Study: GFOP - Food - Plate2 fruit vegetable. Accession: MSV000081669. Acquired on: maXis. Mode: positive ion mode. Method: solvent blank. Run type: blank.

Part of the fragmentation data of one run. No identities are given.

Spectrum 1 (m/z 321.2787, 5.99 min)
strong (>30%): 209.1526
medium (5-30%): 139.0755 210.1512 321.2768
weak (<5%): 127.0744

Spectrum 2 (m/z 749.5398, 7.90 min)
strong (>30%): 577.5241 578.5281
medium (5-30%): 135.1179 148.9978 184.0755 195.0050 239.2345 265.2577 283.0227 313.2748 339.2922 552.5168 575.5122 579.5255 747.5137
weak (<5%): 576.5111 599.5108 622.5029

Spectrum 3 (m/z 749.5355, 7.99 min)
strong (>30%): 184.0747 577.5220 578.5252
medium (5-30%): 95.0860 148.9980 195.0031 239.2378 265.2497 313.2760 339.2904 575.5047 579.5302 621.5027 624.5043 747.4913
weak (<5%): 123.1138 467.2397 493.3921 576.5140 691.4115 746.5112

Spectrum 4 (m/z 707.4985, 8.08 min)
strong (>30%): 707.4972
medium (5-30%): 707.3832
weak (<5%): 706.4730

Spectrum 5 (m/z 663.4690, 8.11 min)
strong (>30%): 663.4714
medium (5-30%): 622.0270
weak (<5%): 291.2357

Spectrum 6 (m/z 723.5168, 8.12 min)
strong (>30%): 551.5061 552.5147 599.5110 601.5252
medium (5-30%): 123.1191 148.9974 239.2380 263.2393 313.2772 337.2776 553.5139 597.4883 598.4926 600.5098
weak (<5%): 183.0413 436.7203 575.5148

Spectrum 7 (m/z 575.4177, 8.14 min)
strong (>30%): 575.4181
weak (<5%): 109.1035 239.2382

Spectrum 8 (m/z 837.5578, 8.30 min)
strong (>30%): 575.5082 577.5223 578.5274
medium (5-30%): 239.2398 265.2556 313.2763 576.5065 579.5231
weak (<5%): 95.0862 109.1020 121.1010 135.1188 247.2405 263.2356 266.2591 580.5322 834.5135

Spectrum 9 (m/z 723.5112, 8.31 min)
strong (>30%): 551.5057 552.5081 599.5054
medium (5-30%): 133.1053 148.9981 183.0408 239.2384 263.2366 313.2757 337.2722 553.5085 597.4862 598.4870 600.5084 601.5249 602.5350 723.5079
weak (<5%): 81.0708 95.0870 184.0751 551.4373 721.4511

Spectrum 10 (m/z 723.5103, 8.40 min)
strong (>30%): 551.5041 552.5123 599.5096
medium (5-30%): 109.1028 123.1163 148.9993 184.0742 239.2403 313.2791 337.2798 553.5084 575.5047 597.4860 598.4931 600.5154 601.4818 601.5262 721.5112 723.5052
weak (<5%): 155.0116 183.0391 551.4229

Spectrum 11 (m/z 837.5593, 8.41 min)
strong (>30%): 575.5067 577.5235 578.5257
medium (5-30%): 239.2378 265.2520 576.5106 579.5284
weak (<5%): 109.1027 123.1177 313.2766 339.2907 782.5867

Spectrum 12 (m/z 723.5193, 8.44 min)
strong (>30%): 551.5060 552.5114 599.5088 721.5111
medium (5-30%): 95.0848 148.9984 183.0436 239.2347 263.2347 313.2727 337.2823 553.5157 597.4911 598.4951 600.5120 601.5198 602.5255
weak (<5%): 121.1030 123.1164 137.1354 149.1332 240.2378 575.5200

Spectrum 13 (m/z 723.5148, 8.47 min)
strong (>30%): 551.5073 552.5119 599.5073
medium (5-30%): 123.1172 148.9970 239.2358 263.2403 313.2794 337.2762 597.4996 600.5083 601.5270 721.4984
weak (<5%): 109.1011 183.0455 339.2834 553.5096 575.5054 597.4672 602.5338

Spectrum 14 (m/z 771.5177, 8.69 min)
strong (>30%): 184.0756 195.0040
medium (5-30%): 185.0797 415.2223 577.5231 578.5250 599.5067 600.5029 603.5325 760.5894 761.5831 769.4771 771.5262
weak (<5%): 601.5123

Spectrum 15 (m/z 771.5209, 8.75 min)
strong (>30%): 184.0740 195.0041 771.5107
medium (5-30%): 185.0789 196.0074 577.5266 578.5255 599.5012 600.5103 601.5212 769.5098
weak (<5%): 504.3275

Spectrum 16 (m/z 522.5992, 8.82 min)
strong (>30%): 522.6008
weak (<5%): 184.0737

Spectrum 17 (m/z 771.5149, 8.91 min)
strong (>30%): 184.0746 195.0042
medium (5-30%): 577.5173 578.5197 599.5076 600.5122 768.4901 769.4952 771.5156
weak (<5%): 146.9780 185.0745 196.0106 575.5069 579.5353 597.4847 603.5374

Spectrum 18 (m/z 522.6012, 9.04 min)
strong (>30%): 522.6004
weak (<5%): 184.0730 270.3175 271.3168

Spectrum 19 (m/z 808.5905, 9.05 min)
strong (>30%): 146.9840 551.5077 625.5181 749.5169 808.5917
medium (5-30%): 147.9848 184.0748 313.2766 467.2655 494.5609 552.5140 603.5379 604.5419 605.5474 623.4903 626.5159 747.5016 750.5173 806.5693
weak (<5%): 577.5295 578.5358 751.5156

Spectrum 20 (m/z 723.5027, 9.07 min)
strong (>30%): 148.9972 551.5071 552.5085 599.5081 601.5197
medium (5-30%): 137.1337 151.1521 183.0408 239.2409 245.2292 263.2381 313.2755 314.2789 337.2733 553.5175 575.5068 576.5162 597.4875 598.4887 600.5089 602.5278 723.5009
weak (<5%): 95.0870 107.0852 109.0986 121.1018 123.1175 125.1351 221.2303 338.2836 391.1930 595.4669

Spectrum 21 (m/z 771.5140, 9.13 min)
strong (>30%): 184.0747 195.0048
medium (5-30%): 575.5120 577.5238 578.5268 599.5040 600.5079 601.5143 603.5446 611.4630 769.4896 771.5196
weak (<5%): 97.0654 259.1985

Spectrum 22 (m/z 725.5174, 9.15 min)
strong (>30%): 551.5065 552.5067 599.5098 600.5109 601.5222 602.5253 723.4982
medium (5-30%): 109.1033 123.1197 148.9983 183.0418 239.2415 263.2355 313.2728 337.2798 339.2904 553.5206 575.5031 597.4892 598.4971 603.5223
weak (<5%): 81.0713 95.0845 133.0986 149.1320 151.1498 179.1820 338.2761 443.2627 467.2559 552.4261

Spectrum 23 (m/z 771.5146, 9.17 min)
strong (>30%): 184.0733 195.0040
medium (5-30%): 185.0769 577.5217 578.5255 599.5023 601.5122 769.4822 771.5142
weak (<5%): 313.2762 333.2429 478.3335 575.5127 597.4901 600.5138 603.5438 647.4875

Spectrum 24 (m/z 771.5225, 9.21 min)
strong (>30%): 184.0741 195.0036 771.5167
medium (5-30%): 185.0744 575.5025 577.5226 599.5087 600.5070 769.4647
weak (<5%): 121.1032 196.0060 265.2608 551.5087 578.5270 601.5203 760.5955 769.5121

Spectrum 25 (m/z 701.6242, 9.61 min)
strong (>30%): 384.3279 401.3539 665.6019
medium (5-30%): 355.2991 385.3302 402.3563 575.5047 576.5114 666.6026 699.4764
weak (<5%): 105.0701 117.0710 131.0865 183.0402 313.2747 356.3049 386.3368 573.4855 577.5115 667.6102 698.4708 698.9710 699.9822

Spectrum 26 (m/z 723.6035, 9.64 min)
strong (>30%): 148.9975 551.5073 599.5078 723.6050
medium (5-30%): 239.2370 313.2745 337.2759 552.5117 575.5074 597.4891 598.4928 600.5113 601.5208 602.5326
weak (<5%): 95.0856 107.0914 109.1025 133.1008 135.1189 137.1385 147.1159 167.0095 183.0396 263.2360 467.2582 553.5168 573.4959 576.5031 577.5127 595.4803 597.3994 721.4872

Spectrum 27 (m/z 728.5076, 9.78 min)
strong (>30%): 337.1067 599.5060 601.5214 602.5225 728.5009
medium (5-30%): 81.0718 121.1023 137.1358 148.9977 183.0415 184.0763 263.2375 265.2537 337.2761 339.2924 600.5092 603.5275 725.4985
weak (<5%): 79.0575 95.0862 109.1014 111.1172 123.1169 135.1143 147.1167 151.1476 155.0087 167.1459 338.1092 338.2861 340.2923 341.3058 552.5011 553.5136 577.5147 604.5411

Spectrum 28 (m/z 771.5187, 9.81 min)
strong (>30%): 184.0743 195.0032
medium (5-30%): 577.5204 631.5598 769.4960 771.5114
weak (<5%): 97.1026 121.1051 185.0763 339.1710 576.5136 578.5289 599.5009 600.5030 603.5255 629.5519

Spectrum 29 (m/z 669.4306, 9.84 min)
strong (>30%): 669.4308
medium (5-30%): 575.5029 622.0289 646.4299 667.4021

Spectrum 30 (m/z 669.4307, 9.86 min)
strong (>30%): 669.4306
medium (5-30%): 575.5037 646.4272 646.9306 647.4393 667.4130

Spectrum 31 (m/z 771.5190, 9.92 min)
strong (>30%): 184.0745 195.0026
medium (5-30%): 196.0085 577.5196 578.5226 599.5055 601.5226 631.5704 632.5750 769.4863 771.5182
weak (<5%): 239.2393 489.2564 575.5187 600.5107 629.5527 645.5795

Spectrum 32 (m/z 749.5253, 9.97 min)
strong (>30%): 148.9982 577.5222 578.5260
medium (5-30%): 95.0863 109.1025 167.0086 195.0038 239.2429 265.2548 313.2727 339.2893 447.2896 467.2579 575.5096 576.5076 579.5284 599.5058 601.5182 605.5540 606.5506 621.4893 623.5026 624.5007 747.4984
weak (<5%): 117.0915 121.1024 149.1318 175.1319 389.2527 505.3417 563.3799 602.5291 621.4227 622.4286 622.4930 679.4584

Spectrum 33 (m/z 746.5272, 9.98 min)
strong (>30%): 148.9983 195.0031 577.5222
medium (5-30%): 95.0871 109.1010 167.0085 239.2388 265.2518 313.2768 389.2534 447.2933 467.2532 551.5000 575.5048 576.5048 578.5234 599.4933 601.5237 602.5231 603.5289 605.5555 606.5602 621.4844 622.4904 623.5055 624.5061
weak (<5%): 115.0772 123.1176 135.1173 137.1333 163.1480 184.0801 339.2935 563.3838 573.4984 600.5053

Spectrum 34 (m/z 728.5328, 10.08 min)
strong (>30%): 599.5051 601.5212 602.5208
medium (5-30%): 95.0884 121.1026 123.1172 148.9994 183.0406 184.0737 263.2382 265.2528 337.2768 339.2852 600.5070 603.5304 725.5034
weak (<5%): 81.0705 83.0853 93.0708 109.1016 133.1033 137.1311 147.1167 149.1316 151.1496 155.0140 163.1443 175.1468 245.2302 246.2351 264.2466 338.2772 340.2905 553.5143 604.5411 605.5356

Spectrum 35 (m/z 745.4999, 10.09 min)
strong (>30%): 148.9979 195.0034 577.5240 601.5225
medium (5-30%): 95.0882 121.1032 123.1197 135.1174 239.2367 263.2390 265.2571 308.2933 313.2743 339.2869 467.2545 551.5044 573.4824 575.5005 576.5042 578.5223 599.5075 600.5144 602.5222 603.5317 604.5416 605.5535 606.5503 621.4876 622.4842 623.5057 745.4959
weak (<5%): 109.0994 247.2420 306.2793 337.2775 469.2701

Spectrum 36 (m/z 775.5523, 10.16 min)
strong (>30%): 184.0748 195.0025 772.5131
medium (5-30%): 115.0749 117.0920 148.9970 157.1034 157.1253 175.1309 185.0706 196.0077 233.1790 244.1676 263.2428 293.2185 313.2029 389.2502 447.2929 505.3403 563.3774 577.5204 578.5219 601.5280 603.5366 604.5414 621.4191 631.5682 632.5742 633.5741 679.4658 737.5044 773.5321

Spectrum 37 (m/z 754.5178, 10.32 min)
strong (>30%): 184.0734
weak (<5%): 148.9979 579.5286 751.5193

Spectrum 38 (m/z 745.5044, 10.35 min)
strong (>30%): 148.9980 195.0036 575.5062 577.5204 601.5215 605.5506 621.4911
medium (5-30%): 109.1030 149.1290 167.0061 239.2469 247.2402 263.2401 265.2543 306.2764 308.2969 313.2774 337.2718 339.2925 467.2565 469.2682 551.5023 552.5171 553.5048 573.4836 576.5090 578.5180 591.3632 599.5065 600.4980 602.5241 603.5303 606.5589 622.4911 623.5012 624.5118

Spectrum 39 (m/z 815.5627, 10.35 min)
strong (>30%): 815.5635
medium (5-30%): 184.0746 337.1090 687.6329 812.6147
weak (<5%): 99.0796 148.9975 157.1244 338.1096 389.2547 447.2913 504.3487 505.3413 563.3757 564.3823 603.5461 621.4192 686.6128 688.6247 690.6516 691.6370 813.5208 813.6130

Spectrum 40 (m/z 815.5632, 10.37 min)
strong (>30%): 815.5611
medium (5-30%): 184.0743 337.1013 504.3484 686.6080 687.6318 812.6219 813.6260
weak (<5%): 117.0914 157.1249 175.1321 350.2765 389.2511 447.2927 505.3425 563.3796 575.5101 603.5399 629.5491 631.5732 688.6401 690.6308
